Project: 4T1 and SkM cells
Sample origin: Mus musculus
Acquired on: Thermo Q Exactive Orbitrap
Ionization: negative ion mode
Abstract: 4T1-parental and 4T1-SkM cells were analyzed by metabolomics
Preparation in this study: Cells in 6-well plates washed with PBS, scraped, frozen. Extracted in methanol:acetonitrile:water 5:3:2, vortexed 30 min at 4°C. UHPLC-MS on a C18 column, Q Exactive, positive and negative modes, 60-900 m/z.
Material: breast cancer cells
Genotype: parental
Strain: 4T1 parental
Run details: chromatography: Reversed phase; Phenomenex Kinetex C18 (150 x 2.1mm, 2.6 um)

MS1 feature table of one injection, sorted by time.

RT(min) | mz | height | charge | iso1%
3.78 | 214.832 | 8.1e4 | - | -
3.78 | 242.176 | 7.4e4 | - | -
3.78 | 186.929 | 7.3e4 | - | -
3.78 | 142.974 | 7.1e4 | - | -
3.78 | 171.027 | 6.8e4 | - | -
3.78 | 114.018 | 6.8e4 | - | -
3.78 | 212.834 | 6.5e4 | - | -
3.78 | 178.962 | 5.8e4 | - | -
3.78 | 132.867 | 5.8e4 | - | -
3.78 | 164.947 | 5.7e4 | - | -
3.78 | 99.924 | 5.3e4 | - | -
3.78 | 132.953 | 4.8e4 | - | -
3.78 | 131.070 | 4.7e4 | - | -
3.78 | 200.945 | 4.7e4 | - | -
3.78 | 171.019 | 4.4e4 | - | -
3.78 | 236.971 | 4.0e4 | - | -
3.78 | 281.249 | 3.8e4 | - | -
3.78 | 134.864 | 3.4e4 | - | -
3.78 | 171.946 | 3.1e4 | - | -
3.78 | 174.933 | 2.9e4 | - | -
3.78 | 157.900 | 2.6e4 | - | -
3.78 | 392.302 | 2.6e4 | - | -
3.78 | 241.144 | 2.5e4 | - | -
3.78 | 176.900 | 2.3e4 | - | -
3.78 | 155.962 | 2.1e4 | - | -
3.78 | 114.055 | 1.7e4 | - | -
3.78 | 185.081 | 1.6e4 | - | -
3.78 | 105.959 | 1.6e4 | - | -
3.78 | 136.862 | 1.6e4 | - | -
3.78 | 129.018 | 1.5e4 | - | -
3.78 | 111.007 | 1.4e4 | - | -
3.78 | 334.260 | 1.4e4 | - | -
3.78 | 237.098 | 9.1e3 | - | -
3.79 | 98.955 | 9.1e4 | - | -
3.79 | 116.070 | 8.0e4 | - | -
3.79 | 216.918 | 7.8e4 | - | -
3.79 | 142.981 | 5.8e4 | - | -
3.79 | 382.550 | 5.5e4 | 2 | 32
3.79 | 203.868 | 5.4e4 | - | -
3.79 | 205.867 | 5.4e4 | - | -
3.79 | 85.006 | 5.3e4 | - | -
3.79 | 280.866 | 5.2e4 | - | -
3.79 | 154.918 | 4.7e4 | - | -
3.79 | 282.207 | 4.7e4 | - | -
3.79 | 100.966 | 4.5e4 | - | -
3.79 | 147.945 | 4.1e4 | - | -
3.79 | 234.920 | 3.8e4 | - | -
3.79 | 88.039 | 3.4e4 | - | -
3.79 | 216.909 | 3.4e4 | - | -
3.79 | 180.974 | 3.2e4 | - | -
3.79 | 173.118 | 2.9e4 | - | -
3.79 | 89.940 | 2.8e4 | - | -
3.79 | 132.029 | 2.5e4 | - | -
3.79 | 256.957 | 2.5e4 | - | -
3.79 | 131.016 | 2.5e4 | - | -
3.79 | 262.909 | 2.4e4 | - | -
3.79 | 149.944 | 2.3e4 | - | -
3.79 | 175.952 | 2.2e4 | - | -
3.79 | 115.002 | 2.0e4 | - | -
3.79 | 240.945 | 1.9e4 | - | -
3.79 | 199.133 | 1.8e4 | - | -
3.79 | 103.955 | 1.7e4 | - | -
3.79 | 213.149 | 1.6e4 | - | -
3.79 | 227.041 | 1.4e4 | - | -
3.79 | 91.938 | 1.0e4 | - | -
3.79 | 143.034 | 9.1e3 | - | -
3.79 | 287.080 | 8.6e3 | - | -
3.80 | 124.965 | 8.5e4 | - | -
3.80 | 144.976 | 5.7e4 | - | -
3.80 | 164.888 | 4.1e4 | - | -
3.80 | 161.044 | 3.4e4 | - | -
3.80 | 254.961 | 2.6e4 | - | -
3.80 | 164.963 | 2.2e4 | - | -
3.80 | 166.993 | 2.1e4 | - | -
3.80 | 156.004 | 1.9e4 | - | -
3.80 | 88.011 | 1.1e4 | - | -
3.80 | 162.967 | 3.2e4 | - | -
3.80 | 161.889 | 2.9e4 | - | -
3.80 | 162.019 | 2.5e4 | - | -
3.80 | 156.924 | 2.4e4 | - | -
3.80 | 442.017 | 2.2e4 | - | -
3.80 | 166.974 | 2.2e4 | - | -
3.80 | 158.889 | 2.0e4 | - | -
3.80 | 260.976 | 1.7e4 | - | -
3.80 | 163.889 | 1.7e4 | - | -
3.80 | 280.450 | 1.5e4 | - | -
3.80 | 291.903 | 1.5e4 | - | -
3.81 | 294.896 | 9.1e4 | - | -
3.81 | 290.903 | 8.7e4 | - | -
3.81 | 133.013 | 8.3e4 | - | -
3.81 | 158.992 | 8.1e4 | - | -
3.81 | 171.138 | 7.9e4 | - | -
3.81 | 176.983 | 6.3e4 | - | -
3.81 | 279.870 | 5.0e4 | - | -
3.81 | 436.821 | 4.6e4 | 1 | 30
3.81 | 358.844 | 4.6e4 | 1 | 28
3.81 | 142.978 | 4.3e4 | - | -
3.81 | 156.000 | 4.2e4 | - | -
3.81 | 224.947 | 4.1e4 | - | -
3.81 | 237.915 | 3.7e4 | - | -
3.81 | 338.989 | 3.4e4 | - | -
3.81 | 177.948 | 3.3e4 | - | -
3.81 | 402.995 | 3.0e4 | - | -
3.81 | 321.880 | 2.8e4 | - | -
3.81 | 293.899 | 2.7e4 | - | -
3.81 | 118.898 | 2.6e4 | - | -
3.81 | 162.888 | 2.6e4 | - | -
3.81 | 416.815 | 2.5e4 | - | -
3.81 | 104.034 | 2.5e4 | - | -
3.81 | 298.878 | 2.5e4 | - | -
3.81 | 100.967 | 2.3e4 | - | -
3.81 | 274.888 | 2.3e4 | - | -
3.81 | 74.960 | 2.3e4 | - | -
3.81 | 204.903 | 2.1e4 | - | -
3.81 | 280.949 | 2.0e4 | - | -
3.81 | 354.862 | 1.9e4 | - | -
3.81 | 314.894 | 1.9e4 | - | -
3.81 | 346.056 | 1.7e4 | - | -
3.81 | 226.943 | 1.7e4 | - | -
3.81 | 160.888 | 1.6e4 | - | -
3.81 | 303.903 | 1.5e4 | - | -
3.81 | 352.866 | 1.5e4 | - | -
3.81 | 372.873 | 1.5e4 | - | -
3.81 | 164.071 | 1.4e4 | - | -
3.81 | 143.977 | 1.4e4 | - | -
3.81 | 222.951 | 1.3e4 | - | -
3.81 | 202.903 | 1.3e4 | - | -
3.81 | 138.909 | 1.3e4 | - | -
3.81 | 299.912 | 1.2e4 | - | -
3.81 | 131.090 | 1.2e4 | - | -
3.81 | 283.918 | 1.2e4 | - | -
3.81 | 138.979 | 1.2e4 | - | -
3.81 | 296.892 | 1.2e4 | - | -
3.81 | 141.981 | 1.1e4 | - | -
3.81 | 120.895 | 1.1e4 | - | -
3.81 | 292.213 | 1.0e4 | - | -
3.82 | 258.918 | 1.1e5 | - | -
3.82 | 76.969 | 9.9e4 | - | -
3.82 | 239.911 | 9.5e4 | - | -
3.82 | 426.022 | 9.1e4 | - | -
3.82 | 316.889 | 8.1e4 | - | -
3.82 | 216.928 | 8.1e4 | - | -
3.82 | 179.944 | 7.4e4 | - | -
3.82 | 376.856 | 6.8e4 | 1 | 21
3.82 | 260.914 | 5.7e4 | - | -
3.82 | 505.988 | 5.4e4 | - | -
3.82 | 150.888 | 4.8e4 | - | -
3.82 | 380.848 | 4.8e4 | - | -
3.82 | 99.970 | 4.7e4 | - | -
3.82 | 296.937 | 4.5e4 | - | -
3.82 | 256.922 | 4.4e4 | - | -
3.82 | 132.945 | 4.4e4 | - | -
3.82 | 242.904 | 4.1e4 | - | -
3.82 | 241.907 | 4.1e4 | - | -
3.82 | 284.914 | 3.8e4 | - | -
3.82 | 298.933 | 3.6e4 | - | -
3.82 | 319.918 | 3.4e4 | - | -
3.82 | 374.859 | 3.4e4 | - | -
3.82 | 301.907 | 3.4e4 | - | -
3.82 | 146.024 | 3.2e4 | - | -
3.82 | 322.876 | 3.1e4 | - | -
3.82 | 181.939 | 3.0e4 | - | -
3.82 | 194.936 | 3.0e4 | - | -
3.82 | 317.922 | 2.8e4 | - | -
3.82 | 392.824 | 2.3e4 | - | -
3.82 | 348.275 | 2.1e4 | - | -
3.82 | 182.937 | 2.1e4 | - | -
3.82 | 202.938 | 2.1e4 | - | -
3.82 | 394.821 | 1.9e4 | - | -
3.82 | 223.118 | 1.9e4 | - | -
3.82 | 166.890 | 1.9e4 | - | -
3.82 | 370.876 | 1.8e4 | - | -
3.82 | 382.843 | 1.8e4 | - | -
3.82 | 434.824 | 1.7e4 | - | -
3.82 | 136.990 | 1.7e4 | - | -
3.82 | 259.917 | 1.7e4 | - | -
3.82 | 344.922 | 1.6e4 | - | -
3.82 | 282.919 | 1.6e4 | - | -
3.82 | 325.184 | 1.6e4 | - | -
3.82 | 482.961 | 1.5e4 | - | -
3.82 | 300.874 | 1.5e4 | - | -
3.82 | 317.889 | 1.5e4 | - | -
3.82 | 271.228 | 1.5e4 | - | -
3.82 | 134.942 | 1.5e4 | - | -
3.82 | 381.880 | 1.5e4 | - | -
3.82 | 346.917 | 1.4e4 | - | -
3.82 | 196.928 | 1.4e4 | - | -
3.82 | 201.904 | 1.4e4 | - | -
3.82 | 142.995 | 1.4e4 | - | -
3.82 | 152.885 | 1.4e4 | - | -
3.82 | 301.095 | 1.4e4 | - | -
3.82 | 158.924 | 1.3e4 | - | -
3.82 | 200.954 | 1.2e4 | - | -
3.82 | 120.037 | 1.2e4 | - | -
3.82 | 206.905 | 1.1e4 | - | -
3.82 | 295.895 | 9.7e3 | - | -
3.82 | 147.029 | 9.2e3 | - | -
3.82 | 208.973 | 9.1e3 | - | -
3.82 | 329.288 | 8.4e3 | - | -
3.83 | 132.922 | 6.8e4 | - | -
